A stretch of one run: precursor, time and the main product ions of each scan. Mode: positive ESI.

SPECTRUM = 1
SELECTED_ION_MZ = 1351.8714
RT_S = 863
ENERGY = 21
Ion m/z	int (%)
221.0843	69
225.0430	26
239.0950	27
281.0508	32
295.1023	31
299.0614	38
300.0616	26
341.0172	14
355.0702	100
356.0707	18
357.0676	31
360.0282	18
371.0992	16
429.0890	51
430.0901	28
431.0837	22
504.1059	14
1344.3628	17
//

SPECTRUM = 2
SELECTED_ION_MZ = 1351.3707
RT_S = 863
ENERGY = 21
Ion m/z	int (%)
149.0451	24
221.0848	42
225.0431	36
239.0949	25
281.0519	28
285.0092	14
295.1027	14
299.0618	46
341.0189	18
355.0702	79
356.0714	19
359.0288	31
415.0361	17
429.0899	29
759.9431	11
1342.8588	12
1343.3594	13
1351.3741	100
//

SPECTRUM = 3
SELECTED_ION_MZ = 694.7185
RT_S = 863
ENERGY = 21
Ion m/z	int (%)
102.1278	100
113.9776	19
116.8786	16
125.8726	17
334.2656	22
627.6384	19
//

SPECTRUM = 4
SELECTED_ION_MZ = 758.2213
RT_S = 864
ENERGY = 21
Ion m/z	int (%)
149.0450	6
184.0736	5
221.0841	8
225.0430	6
225.9479	3
239.0946	9
281.0512	15
294.9373	3
295.1041	4
299.0616	24
341.0169	5
355.0703	13
359.0276	15
415.0361	12
429.0893	16
503.1071	9
688.2233	3
758.2213	100
//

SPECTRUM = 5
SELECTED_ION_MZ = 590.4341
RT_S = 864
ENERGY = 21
Ion m/z	int (%)
102.1277	100
187.8332	17
202.0898	30
590.4325	47
//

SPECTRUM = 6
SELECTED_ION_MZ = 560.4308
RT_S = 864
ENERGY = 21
Ion m/z	int (%)
64.9773	50
158.9637	100
170.1540	49
201.8029	40
222.2608	41
250.2630	48
381.2115	44
//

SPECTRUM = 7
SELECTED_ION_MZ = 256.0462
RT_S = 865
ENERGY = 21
Ion m/z	int (%)
125.1071	9
194.0092	64
256.0458	100
//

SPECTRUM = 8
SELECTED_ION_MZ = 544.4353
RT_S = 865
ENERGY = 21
Ion m/z	int (%)
64.9775	75
69.9367	82
132.1002	84
152.0306	86
154.1590	100
158.9648	85
227.0833	95
342.1660	81
382.3116	92
438.0931	84
//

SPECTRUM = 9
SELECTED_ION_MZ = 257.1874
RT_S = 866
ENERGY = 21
Ion m/z	int (%)
62.0940	1
74.9918	1
102.0524	1
195.0126	3
196.0048	1
202.8081	1
249.3005	1
257.1875	100
//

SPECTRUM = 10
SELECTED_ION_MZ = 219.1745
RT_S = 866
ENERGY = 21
Ion m/z	int (%)
54.4452	2
55.2429	2
64.6489	2
65.5400	2
65.8704	2
107.5923	2
130.6469	2
177.0904	3
213.6714	2
219.1743	100
//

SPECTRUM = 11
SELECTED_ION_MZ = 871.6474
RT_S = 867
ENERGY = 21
Ion m/z	int (%)
209.2011	100
221.7700	14
390.8708	16
415.2137	15
//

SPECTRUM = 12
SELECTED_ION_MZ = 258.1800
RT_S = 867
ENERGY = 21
Ion m/z	int (%)
67.9064	3
196.0051	8
226.2157	4
258.1788	100
//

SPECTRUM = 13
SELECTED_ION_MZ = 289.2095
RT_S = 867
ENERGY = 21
Ion m/z	int (%)
50.0388	12
50.8961	13
67.8909	14
88.1121	100
89.9764	11
108.0426	11
162.9473	14
206.0528	15
250.2531	12
//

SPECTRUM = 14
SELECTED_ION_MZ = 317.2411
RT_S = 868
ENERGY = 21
Ion m/z	int (%)
102.1276	100
105.0105	10
262.7137	9
//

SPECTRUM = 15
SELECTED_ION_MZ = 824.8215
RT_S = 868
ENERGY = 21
Ion m/z	int (%)
97.0553	66
110.9533	72
239.9262	73
397.6721	87
519.8383	90
817.7380	100
824.8240	86
//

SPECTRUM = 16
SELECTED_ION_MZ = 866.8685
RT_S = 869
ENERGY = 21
Ion m/z	int (%)
102.1277	100
152.0301	5
171.1578	4
229.1323	5
//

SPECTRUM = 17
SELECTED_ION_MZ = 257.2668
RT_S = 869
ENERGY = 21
Ion m/z	int (%)
59.0900	1
72.9747	1
126.0179	1
194.0092	1
195.0125	3
196.0054	2
203.0855	4
257.2668	100
//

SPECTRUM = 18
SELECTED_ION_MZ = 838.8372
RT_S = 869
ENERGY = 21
Ion m/z	int (%)
95.0508	33
109.1480	36
158.9642	100
170.0103	33
222.9924	30
365.9687	38
430.9140	72
566.8906	44
838.8413	38
//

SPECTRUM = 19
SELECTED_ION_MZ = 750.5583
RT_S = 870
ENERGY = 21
Ion m/z	int (%)
88.1120	100
750.5579	57
//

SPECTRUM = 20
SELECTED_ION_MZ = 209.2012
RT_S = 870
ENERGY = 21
Ion m/z	int (%)
149.0233	4
167.0340	1
209.2010	100
//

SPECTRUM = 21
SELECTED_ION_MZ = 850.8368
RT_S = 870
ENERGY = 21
Ion m/z	int (%)
182.0616	28
236.0704	32
364.1731	27
395.1907	29
565.0615	30
577.5179	47
654.9459	28
728.9352	34
808.4159	36
850.8324	100
//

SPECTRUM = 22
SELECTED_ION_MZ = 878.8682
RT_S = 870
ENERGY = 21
Ion m/z	int (%)
102.8806	20
162.0488	18
177.1220	17
203.0851	100
289.7661	19
379.4086	22
382.8801	19
436.3387	18
459.3586	20
490.8432	21
533.7235	18
577.5187	31
//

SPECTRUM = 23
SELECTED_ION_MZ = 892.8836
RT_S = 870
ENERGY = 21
Ion m/z	int (%)
102.1276	100
158.8634	3
181.9977	3
295.7433	4
315.2105	3
338.3460	3
369.8495	4
548.2941	4
808.2858	4
892.8893	10
//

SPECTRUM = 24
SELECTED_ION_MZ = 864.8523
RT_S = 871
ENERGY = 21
Ion m/z	int (%)
146.8190	83
184.1702	95
266.3064	71
321.0232	89
410.2219	100
675.5328	88
//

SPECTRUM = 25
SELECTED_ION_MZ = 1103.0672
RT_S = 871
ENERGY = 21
Ion m/z	int (%)
121.1389	6
347.2009	6
554.4752	6
583.0444	7
908.5075	6
1103.0692	100
//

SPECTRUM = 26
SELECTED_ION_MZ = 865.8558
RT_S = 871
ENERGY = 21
Ion m/z	int (%)
96.8271	44
99.6932	39
102.1277	100
102.1980	44
140.4577	41
150.9869	46
199.6051	45
208.4967	52
323.6416	44
//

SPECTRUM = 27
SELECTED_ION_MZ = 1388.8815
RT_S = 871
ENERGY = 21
Ion m/z	int (%)
221.0841	66
225.0429	40
239.0956	28
281.0512	38
282.0491	19
295.1023	21
299.0623	41
300.0628	19
341.0193	23
352.1663	16
355.0697	100
356.0700	49
357.0679	29
359.0268	22
371.1004	20
429.0887	63
430.0898	17
1042.1283	15
//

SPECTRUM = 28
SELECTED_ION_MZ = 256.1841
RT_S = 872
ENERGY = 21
Ion m/z	int (%)
125.1074	1
194.0093	5
256.1841	100
//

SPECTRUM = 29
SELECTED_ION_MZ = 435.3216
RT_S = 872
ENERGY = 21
Ion m/z	int (%)
92.9459	29
95.8991	27
400.6723	31
435.3255	100
//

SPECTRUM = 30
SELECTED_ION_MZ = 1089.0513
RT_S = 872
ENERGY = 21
Ion m/z	int (%)
122.0154	7
173.0374	8
203.0851	38
368.9040	7
437.0819	9
1089.0480	100
//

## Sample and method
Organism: Homo sapiens; human cytomegalovirus
MS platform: Thermo Orbitrap Exploris 240
Time: 72 hours post infection
Material: cultured primary fibroblast cells
Dose: 100 ug/mL
Strain: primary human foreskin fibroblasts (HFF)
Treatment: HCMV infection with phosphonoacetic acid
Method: positive mode, reversed phase C18
Data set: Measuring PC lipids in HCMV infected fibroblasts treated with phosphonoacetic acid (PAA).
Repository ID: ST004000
